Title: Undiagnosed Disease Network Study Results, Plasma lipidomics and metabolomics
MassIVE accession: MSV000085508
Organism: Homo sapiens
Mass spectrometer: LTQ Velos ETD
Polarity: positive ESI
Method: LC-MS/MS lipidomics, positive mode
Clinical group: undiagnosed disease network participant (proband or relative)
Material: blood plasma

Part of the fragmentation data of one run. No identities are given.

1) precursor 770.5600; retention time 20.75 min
peak	m/z	RA
1	91.0536	45
2	95.0850	60
3	105.0694	44
4	109.1007	47
5	119.0852	50
6	133.1009	38
7	184.0729	999
8	185.0769	32
9	203.1795	50
10	204.1824	61
11	331.2830	35
12	341.3041	268
13	342.3075	350
14	343.3105	202
15	627.5352	57
16	628.5361	111
17	629.5399	696

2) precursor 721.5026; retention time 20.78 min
peak	m/z	RA
1	184.0903	999
2	184.9910	99
3	280.2721	669
4	523.6010	85
5	524.8568	53
6	580.5742	213
7	597.4850	63
8	662.7715	66
9	663.6639	53
10	693.4525	76

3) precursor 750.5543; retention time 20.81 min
peak	m/z	RA
1	146.9814	91
2	184.0728	999
3	185.0765	211
4	186.0771	75
5	361.2739	31
6	387.2885	53
7	495.2647	184
8	551.3269	373
9	607.3900	255
10	626.5185	44
11	663.4559	67

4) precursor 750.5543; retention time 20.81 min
peak	m/z	RA
1	184.0321	340
2	185.0848	58
3	364.3181	92
4	387.3231	40
5	390.2349	83
6	392.2713	90
7	607.3975	116
8	625.4747	162
9	626.4759	129
10	663.3859	999

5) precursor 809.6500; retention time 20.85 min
peak	m/z	RA
1	184.0172	813
2	625.4931	149
3	626.4924	109
4	749.4716	999
5	750.4583	568
6	791.5787	125

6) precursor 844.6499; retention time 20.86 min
peak	m/z	RA
1	184.1408	157
2	268.1732	69
3	502.5241	32
4	588.4288	42
5	659.5101	577
6	661.6191	66
7	759.4843	40
8	760.6082	46
9	784.4756	122
10	785.4918	642
11	786.5127	999
12	787.1152	36
13	826.7063	44

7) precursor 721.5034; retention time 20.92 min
peak	m/z	RA
1	184.0728	999
2	185.0763	284
3	186.0773	180

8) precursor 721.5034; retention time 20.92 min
peak	m/z	RA
1	184.0114	999
2	185.0331	345
3	186.0425	198
4	480.3998	88
5	575.5505	41

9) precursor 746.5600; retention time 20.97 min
peak	m/z	RA
1	183.9538	760
2	184.9436	116
3	603.4650	90
4	604.5173	188
5	605.4585	999
6	728.5875	58

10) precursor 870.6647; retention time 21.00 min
peak	m/z	RA
1	124.9981	54
2	152.0924	39
3	184.0729	999
4	307.0802	37
5	324.2830	42
6	398.9072	48
7	482.5223	42
8	506.2501	41
9	519.0288	41
10	527.1912	39
11	529.9680	46
12	566.4252	38
13	639.3457	40

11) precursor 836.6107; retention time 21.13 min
peak	m/z	RA
1	184.0338	999
2	652.5264	99
3	653.5183	56
4	775.5573	57
5	776.5319	541
6	777.5128	372

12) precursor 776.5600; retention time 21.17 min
peak	m/z	RA
1	183.9689	68
2	385.1949	360
3	392.2075	999
4	635.3904	31
5	651.4769	37
6	758.4366	119

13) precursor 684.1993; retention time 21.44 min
peak	m/z	RA
1	147.0652	113
2	149.0444	193
3	207.0317	119
4	221.0838	404
5	223.0631	54
6	225.0422	174
7	239.0943	82
8	266.2835	103
9	266.9983	101
10	281.0504	177
11	285.0088	107
12	299.0608	72
13	341.0169	999
14	355.0688	554
15	359.0276	443
16	400.9834	151
17	418.9943	30
18	429.0876	338
19	475.0029	65

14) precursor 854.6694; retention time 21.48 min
peak	m/z	RA
1	184.1566	58
2	198.0573	58
3	484.3318	49
4	490.4097	102
5	492.4047	237
6	494.5295	78
7	520.2728	93
8	546.3552	65
9	611.6009	78
10	628.6537	93
11	655.7919	58
12	671.4577	70
13	708.5924	64
14	709.8057	70
15	743.1462	112
16	794.5439	326
17	795.4989	385
18	796.5762	904
19	809.4885	91
20	816.7606	68
21	818.5786	190
22	819.7252	80
23	822.6977	88
24	834.6372	94
25	836.6315	67
26	837.6722	89
27	847.8197	71
28	854.6606	999

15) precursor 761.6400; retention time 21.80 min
peak	m/z	RA
1	183.9971	999
2	184.9850	275
3	186.0193	99
4	743.5413	178

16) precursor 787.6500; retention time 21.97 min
peak	m/z	RA
1	184.0050	999
2	185.0005	281
3	186.0755	81
4	769.5718	115

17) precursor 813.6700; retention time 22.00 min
peak	m/z	RA
1	184.0012	999
2	185.0263	199
3	186.0055	56
4	794.5406	51
5	795.6829	114

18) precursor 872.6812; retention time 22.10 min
peak	m/z	RA
1	184.0513	73
2	687.6299	49
3	790.4474	40
4	801.5197	30
5	813.5610	250
6	814.6887	999
7	843.2128	32

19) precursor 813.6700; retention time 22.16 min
peak	m/z	RA
1	184.0045	999
2	184.9925	192
3	186.0290	71
4	794.6422	36
5	795.6437	128

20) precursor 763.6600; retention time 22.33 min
peak	m/z	RA
1	184.0197	999
2	185.0088	273
3	186.0345	97
4	638.5501	237
5	639.5544	342
6	745.6231	54

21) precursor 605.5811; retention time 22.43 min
peak	m/z	RA
1	299.2266	893
2	300.1311	44
3	345.3339	47
4	346.3180	839
5	569.5304	48
6	570.5189	999
7	587.8952	104
8	588.5103	959

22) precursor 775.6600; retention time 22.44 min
peak	m/z	RA
1	184.0180	999
2	184.9916	221
3	185.9858	48
4	756.6153	103
5	757.7115	65

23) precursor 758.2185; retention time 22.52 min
peak	m/z	RA
1	147.0653	154
2	149.0445	234
3	184.0729	999
4	207.0319	66
5	221.0839	237
6	225.0425	105
7	239.0948	48
8	266.9986	49
9	281.0506	528
10	285.0091	46
11	299.0609	230
12	326.9649	76
13	341.0171	397
14	344.9756	63
15	355.0690	189
16	359.0277	186
17	415.0357	255
18	429.0878	69
19	475.0024	31

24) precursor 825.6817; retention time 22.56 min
peak	m/z	RA
1	183.9994	999
2	765.5947	49
3	766.5483	135
4	807.6356	163

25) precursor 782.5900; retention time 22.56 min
peak	m/z	RA
1	184.0233	161
2	389.3060	239
3	390.2892	435
4	391.3244	264
5	392.2857	776
6	393.2805	999
7	394.2601	468
8	641.5618	116
9	722.5068	191
10	723.5176	145
11	763.5483	109
12	764.5611	266

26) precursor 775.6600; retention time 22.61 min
peak	m/z	RA
1	184.0081	999
2	184.9472	122
3	198.0136	148

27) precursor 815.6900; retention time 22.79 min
peak	m/z	RA
1	183.9698	999
2	184.9444	253
3	185.9405	82
4	797.5800	186

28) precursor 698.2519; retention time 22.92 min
peak	m/z	RA
1	147.0652	235
2	149.0444	376
3	207.0318	344
4	209.0112	43
5	221.0838	999
6	225.0423	484
7	239.0945	201
8	281.0504	446
9	295.1025	262
10	299.0608	194
11	355.0690	88
12	369.1210	88

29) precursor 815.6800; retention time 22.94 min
peak	m/z	RA
1	184.0458	999
2	185.0245	281
3	186.0345	94
4	797.6800	204

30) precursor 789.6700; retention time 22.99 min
peak	m/z	RA
1	183.9927	999
2	184.9703	171
3	185.9362	32
4	770.5600	114
5	771.5634	58

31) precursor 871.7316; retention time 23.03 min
peak	m/z	RA
1	184.0576	209
2	268.0005	267
3	527.4788	115
4	561.2234	214
5	574.3063	54
6	589.4367	119
7	604.4106	98
8	614.7950	65
9	615.4481	128
10	633.3015	59
11	688.5292	228
12	689.8555	93
13	731.1385	99
14	736.4598	88
15	748.4723	125
16	752.7120	134
17	753.4752	78
18	781.6655	64
19	787.7260	229
20	812.3841	999
21	813.5362	401
22	814.6170	116
23	825.5328	335
24	826.5864	87
25	852.7536	122
26	853.6859	351
27	854.8171	118
28	855.5454	84

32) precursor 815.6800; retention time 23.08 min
peak	m/z	RA
1	183.9861	999
2	185.0061	277
3	186.0097	82
4	797.6607	200

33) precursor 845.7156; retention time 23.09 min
peak	m/z	RA
1	98.0486	34
2	104.1064	120
3	124.1078	34
4	184.0728	999
5	185.0763	118
6	186.0773	56
7	207.7532	44
8	210.9235	42
9	268.1301	126
10	350.2205	42

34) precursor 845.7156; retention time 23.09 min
peak	m/z	RA
1	184.0734	915
2	257.2969	206
3	268.1479	598
4	269.1401	226
5	473.2912	135
6	520.3446	127
7	530.6021	386
8	571.7323	112
9	594.2180	135
10	630.5003	221
11	660.8299	108
12	662.3818	118
13	665.9669	118
14	683.8482	136
15	708.0730	224
16	753.2119	109
17	761.7259	247
18	781.4576	116
19	786.5038	413
20	787.4173	553
21	789.3763	315
22	807.4913	297
23	816.3120	802
24	827.5794	999
25	828.7219	212
26	835.5596	216
27	836.1806	299
28	836.9090	413

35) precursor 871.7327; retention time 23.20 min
peak	m/z	RA
1	104.0016	32
2	104.1066	71
3	119.1297	39
4	184.0728	999
5	185.0762	184
6	186.0777	95
7	186.7917	36
8	250.7538	38
9	268.1297	138
10	297.9500	40
11	390.7248	47
12	465.0136	53
13	583.2941	39
14	617.3442	43
15	645.3288	42
16	688.6160	71
17	732.4492	44

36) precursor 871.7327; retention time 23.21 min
peak	m/z	RA
1	184.1319	336
2	185.0550	164
3	268.1387	181
4	269.2402	89
5	408.2863	58
6	540.3231	51
7	560.5248	74
8	563.2897	69
9	588.4443	61
10	599.4096	123
11	600.4260	66
12	688.5526	409
13	689.5062	75
14	731.5750	64
15	752.5175	85
16	768.6847	66
17	787.6135	371
18	795.8134	53
19	800.5846	48
20	811.5974	187
21	812.5381	999
22	813.5251	754
23	825.6250	117
24	835.7167	145
25	836.6857	53
26	852.6468	310
27	853.7170	248
28	854.8238	336

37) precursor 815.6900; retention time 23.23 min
peak	m/z	RA
1	184.0127	999
2	185.0211	239
3	186.1136	100
4	797.6026	190

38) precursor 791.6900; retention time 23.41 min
peak	m/z	RA
1	184.0205	999
2	185.0348	205
3	186.0818	64
4	666.5973	101
5	667.5955	80
6	772.6028	40
7	773.6231	45

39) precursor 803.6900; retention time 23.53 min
peak	m/z	RA
1	184.0096	999
2	185.0221	170
3	784.6115	133
4	785.6298	62

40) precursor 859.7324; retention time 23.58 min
peak	m/z	RA
1	184.1011	485
2	385.4367	150
3	386.2889	149
4	395.6568	57
5	474.2902	934
6	475.3745	999
7	521.3946	129
8	562.6213	117
9	564.2908	77
10	572.5311	110
11	574.4569	76
12	585.2628	190
13	600.6370	83
14	618.5015	107
15	620.9327	75
16	676.6800	160
17	760.4645	76
18	782.7096	86
19	799.6887	205
20	800.6071	418
21	801.4898	316
22	817.6022	73
23	823.6583	218
24	824.5526	151
25	829.7868	375
26	830.8313	137
27	841.5803	994
28	842.6789	70

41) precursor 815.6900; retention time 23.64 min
peak	m/z	RA
1	184.0029	999
2	185.0074	48
3	797.6653	128

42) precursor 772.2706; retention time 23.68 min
peak	m/z	RA
1	147.0653	213
2	149.0445	339
3	184.0728	48
4	207.0318	292
5	209.0111	43
6	221.0839	999
7	225.0423	402
8	239.0945	213
9	281.0505	408
10	295.1025	194
11	299.0609	182
12	355.0691	99
13	369.1210	72

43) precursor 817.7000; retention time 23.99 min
peak	m/z	RA
1	184.0177	999
2	185.0210	241
3	186.0273	97
4	799.5734	215

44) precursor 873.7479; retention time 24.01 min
peak	m/z	RA
1	183.9851	222
2	184.9810	159
3	268.1174	301
4	269.0809	256
5	410.3719	146
6	534.0970	329
7	541.3406	251
8	575.4194	403
9	576.5770	286
10	594.2993	190
11	595.3431	584
12	599.4668	455
13	635.2809	544
14	690.5458	435
15	691.4556	201
16	782.6212	160
17	783.5236	208
18	788.6505	156
19	789.5955	537
20	808.5299	226
21	815.6642	999
22	824.8127	167
23	837.6442	302
24	839.6573	272
25	851.9788	189
26	854.8270	668
27	855.5698	563
28	856.7248	829

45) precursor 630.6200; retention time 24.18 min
peak	m/z	RA
1	252.2688	141
2	264.2685	999
3	265.2718	162
4	266.2845	43
5	282.2791	252
6	283.2822	41
7	612.6080	36
8	614.6240	54
9	630.6180	55

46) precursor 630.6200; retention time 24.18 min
peak	m/z	RA
1	264.2779	999
2	265.2217	40
3	282.2380	90
4	366.3394	39
5	600.5583	165
6	612.5666	896
7	613.4610	47

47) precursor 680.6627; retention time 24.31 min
peak	m/z	RA
1	277.1851	40
2	283.2689	27
3	309.2773	33
4	310.2926	60
5	330.6924	34
6	383.2870	177
7	407.3748	277
8	409.3091	99
9	422.3877	58
10	468.7925	34
11	575.6286	89
12	604.6227	547
13	620.6675	35
14	622.5435	600
15	644.7512	133
16	645.6333	47
17	657.8696	32
18	662.6121	895
19	663.5032	130
20	680.6529	999

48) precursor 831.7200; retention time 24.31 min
peak	m/z	RA
1	184.0416	999
2	185.0215	268
3	186.0381	94
4	813.6712	213

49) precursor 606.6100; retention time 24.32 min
peak	m/z	RA
1	95.0851	44
2	109.1008	30
3	224.2369	39
4	225.2404	31
5	236.2369	295
6	237.2402	303
7	238.2432	59
8	250.2523	39
9	251.2563	44
10	252.2683	118
11	253.2714	117
12	254.2476	63
13	255.2507	66
14	264.2681	896
15	265.2714	999
16	266.2842	820
17	282.2785	228
18	283.2819	242
19	284.2948	118
20	340.3565	297
21	341.3600	33
22	587.5939	54
23	588.6058	427
24	606.6156	63

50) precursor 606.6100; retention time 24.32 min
peak	m/z	RA
1	236.1457	114
2	237.1649	96
3	264.2198	361
4	265.2030	383
5	266.2039	323
6	282.1943	39
7	283.2067	44
8	284.2147	61
9	340.2779	63
10	341.2881	34
11	575.5251	83
12	576.5262	81
13	586.6635	31
14	587.5432	583
15	588.5067	999

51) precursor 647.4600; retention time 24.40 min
peak	m/z	RA
1	347.1429	79
2	385.1915	124
3	441.2365	999
4	591.3585	308
